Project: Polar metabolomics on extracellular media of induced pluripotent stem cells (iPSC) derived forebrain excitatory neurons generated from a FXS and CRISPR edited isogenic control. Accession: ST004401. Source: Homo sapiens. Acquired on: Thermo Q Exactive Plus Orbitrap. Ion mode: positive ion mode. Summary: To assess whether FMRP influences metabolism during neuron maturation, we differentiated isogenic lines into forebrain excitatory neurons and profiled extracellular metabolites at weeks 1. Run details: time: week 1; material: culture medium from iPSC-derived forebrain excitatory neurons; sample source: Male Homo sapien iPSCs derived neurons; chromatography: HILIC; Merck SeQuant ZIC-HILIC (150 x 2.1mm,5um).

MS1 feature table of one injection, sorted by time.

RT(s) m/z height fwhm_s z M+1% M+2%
348 678.290 2.4e5 17 - - -
351 132.110 4.8e5 10 - - -
351 132.090 3.1e5 8 - - -
352 237.091 2.8e5 18 - - -
352 106.087 1.4e5 49 - - -
354 132.053 3.1e5 20 - - -
354 88.104 3.0e5 20 - - -
354 86.071 2.8e5 14 - - -
354 121.084 2.1e5 10 - - -
354 151.057 1.9e5 13 - - -
355 535.120 4.3e5 16 - - -
355 133.108 3.1e5 10 - - -
355 239.228 1.9e5 10 - - -
356 976.385 2.9e5 11 - - -
356 235.075 2.5e5 26 - - -
356 193.134 2.3e5 60 - - -
356 369.216 2.1e5 10 - - -
356 141.102 1.7e5 40 - - -
356 200.164 1.4e5 20 - - -
358 262.128 4.5e5 24 - - -
358 753.250 3.7e5 9 - - -
358 151.058 3.1e5 7 - - -
358 143.073 2.6e5 13 - - -
358 239.066 2.6e5 6 - - -
358 109.064 2.1e5 11 - - -
358 106.049 2.0e5 14 - - -
358 142.065 1.6e5 13 - - -
358 81.920 9.7e4 6 - - -
359 87.027 4.7e5 14 - - -
359 206.094 3.6e5 9 - - -
359 222.116 2.8e5 24 - - -
359 710.274 2.7e5 10 - - -
359 327.206 2.2e5 14 - - -
359 189.067 2.1e5 14 - - -
359 158.118 1.8e5 35 - - -
359 134.031 1.5e5 9 - - -
361 86.100 4.1e5 7 - - -
361 501.181 3.7e5 11 - - -
361 107.061 2.9e5 6 - - -
361 160.076 2.2e5 13 - - -
361 781.249 2.1e5 10 - - -
361 244.129 1.6e5 9 - - -
361 117.103 1.2e5 43 - - -
361 154.053 1.1e5 16 - - -
361 273.159 1.1e5 10 - - -
361 170.081 9.7e4 14 - - -
361 171.116 7.0e4 7 - - -
362 521.169 4.8e5 11 - - -
362 130.065 3.8e5 22 - - -
362 72.081 3.6e5 20 - - -
362 159.076 2.9e5 14 - - -
362 302.114 2.7e5 9 - - -
362 87.094 2.4e5 6 - - -
362 155.118 2.4e5 37 - - -
362 117.057 2.4e5 10 - - -
362 202.108 1.7e5 27 - - -
362 153.102 1.5e5 45 - - -
362 370.233 1.5e5 9 - - -
362 732.255 1.5e5 9 - - -
362 128.107 1.3e5 6 - - -
362 99.092 1.2e5 46 - - -
362 179.118 8.9e4 7 - - -
362 148.116 8.7e4 36 - - -
362 180.102 7.8e4 33 - - -
362 168.113 7.4e4 32 - - -
362 472.162 6.5e4 13 - - -
363 73.077 5.0e5 11 - - -
363 472.176 4.9e5 19 - - -
363 172.097 3.6e5 36 - - -
363 543.150 2.5e5 9 - - -
363 236.083 2.0e5 24 - - -
363 406.167 1.6e5 23 - - -
363 212.105 1.3e5 9 - - -
363 188.083 1.2e5 13 - - -
363 470.143 1.1e5 9 - - -
363 170.118 9.2e4 29 - - -
363 416.184 5.7e4 11 - - -
365 205.107 2.6e5 11 - - -
365 119.069 1.6e5 13 - - -
365 803.229 1.1e5 10 - - -
365 754.237 9.4e4 9 - - -
365 126.103 8.9e4 32 - - -
365 165.102 7.5e4 29 - - -
365 481.142 7.2e4 9 - - -
365 130.162 6.7e4 10 - - -
365 100.040 5.7e4 23 - - -
365 163.086 4.5e4 13 - - -
366 227.079 4.1e5 10 - - -
366 367.150 3.6e5 14 1 25 -
366 389.131 2.0e5 12 - - -
366 223.075 1.5e5 39 - - -
366 168.149 1.4e5 35 - - -
366 114.055 1.1e5 25 - - -
366 120.102 9.2e4 29 - - -
366 167.154 7.3e4 29 - - -
366 447.134 6.4e4 9 - - -
366 88.078 4.9e4 6 - - -
368 123.040 4.3e5 20 - - -
368 190.107 3.5e5 52 - - -
368 540.220 2.4e5 12 - - -
368 494.157 1.6e5 14 - - -
368 418.112 1.5e5 16 - - -
368 102.092 1.3e5 52 - - -
368 201.087 1.2e5 13 - - -
368 241.154 1.2e5 46 - - -
368 513.209 1.2e5 12 - - -
368 279.159 1.2e5 47 - - -
368 342.169 1.1e5 23 - - -
368 250.093 1.1e5 33 - - -
368 460.148 7.4e4 7 - - -
368 353.207 7.1e4 10 - - -
368 192.102 6.9e4 23 - - -
368 175.098 6.6e4 29 - - -
368 229.097 6.4e4 26 - - -
368 218.102 6.1e4 30 - - -
368 115.050 5.7e4 25 - - -
368 245.150 5.3e4 20 - - -
368 116.107 5.3e4 26 - - -
368 105.070 4.9e4 26 - - -
368 263.102 3.9e4 10 - - -
369 139.988 8.2e4 25 - - -
369 138.091 4.4e4 19 - - -
371 145.076 1.3e5 30 - - -
371 400.244 9.8e4 43 - - -
371 283.122 7.7e4 29 - - -
371 89.071 6.8e4 26 - - -
371 154.086 6.7e4 26 - - -
371 217.061 5.7e4 32 - - -
371 156.102 4.5e4 22 - - -
371 100.051 4.2e4 10 - - -
372 139.018 3.9e5 49 - - -
372 183.092 3.1e5 27 - - -
372 175.087 1.6e5 33 - - -
372 160.097 1.5e5 14 - - -
372 163.098 1.2e5 33 - - -
372 121.040 1.2e5 13 - - -
372 184.072 1.0e5 14 - - -
372 212.086 1.0e5 16 - - -
372 200.128 9.5e4 16 - - -
372 161.092 9.1e4 42 - - -
372 167.093 7.5e4 33 - - -
372 185.107 7.0e4 22 - - -
372 261.121 7.0e4 20 - - -
372 324.103 6.1e4 6 - - -
372 139.098 6.0e4 23 - - -
372 167.082 5.9e4 17 - - -
372 103.087 5.7e4 26 - - -
372 108.056 5.2e4 12 - - -
372 133.079 4.9e4 23 - - -
372 224.114 4.7e4 12 - - -
372 252.144 4.6e4 7 - - -
374 158.154 1.5e5 35 - - -
374 101.071 1.4e5 32 - - -
374 133.076 1.2e5 25 - - -
374 114.066 1.2e5 45 - - -
374 244.092 1.0e5 14 - - -
374 87.056 9.6e4 35 - - -
374 196.097 9.2e4 13 - - -
374 234.149 8.6e4 22 - - -
374 123.092 7.0e4 25 - - -
374 187.116 6.8e4 23 - - -
374 152.071 6.0e4 27 - - -
374 191.081 5.6e4 22 - - -
374 255.101 5.5e4 14 - - -
374 149.071 5.0e4 22 - - -
374 284.197 4.6e4 19 - - -
375 169.076 4.8e5 29 - - -
375 112.051 4.1e5 17 - - -
375 111.092 3.8e5 49 - - -
375 113.071 3.6e5 42 - - -
375 100.112 3.4e5 27 - - -
375 157.076 3.0e5 29 - - -
375 114.092 2.9e5 66 - - -
375 109.076 2.7e5 45 - - -
375 266.074 2.3e5 14 - - -
375 190.051 2.3e5 33 - - -
375 199.087 1.8e5 35 - - -
375 122.071 1.7e5 39 - - -
375 126.066 1.5e5 47 - - -
375 233.121 1.5e5 29 - - -
375 136.087 1.4e5 35 - - -
375 137.065 1.3e5 36 - - -
375 85.077 1.3e5 46 - - -
375 125.082 1.2e5 42 - - -
375 138.055 1.1e5 13 - - -
375 220.133 1.0e5 43 - - -
375 150.103 9.2e4 22 - - -
375 155.082 9.0e4 19 - - -
375 149.082 8.4e4 27 - - -
375 187.108 8.3e4 29 - - -
375 179.154 8.3e4 32 - - -
375 126.055 7.9e4 23 - - -
375 108.069 7.2e4 29 - - -
375 169.097 7.1e4 27 - - -
375 96.045 6.7e4 33 - - -
375 159.149 6.7e4 17 - - -
375 215.081 6.6e4 32 - - -
375 477.163 6.3e4 9 - - -
375 183.113 4.9e4 19 - - -
375 142.098 4.8e4 17 - - -
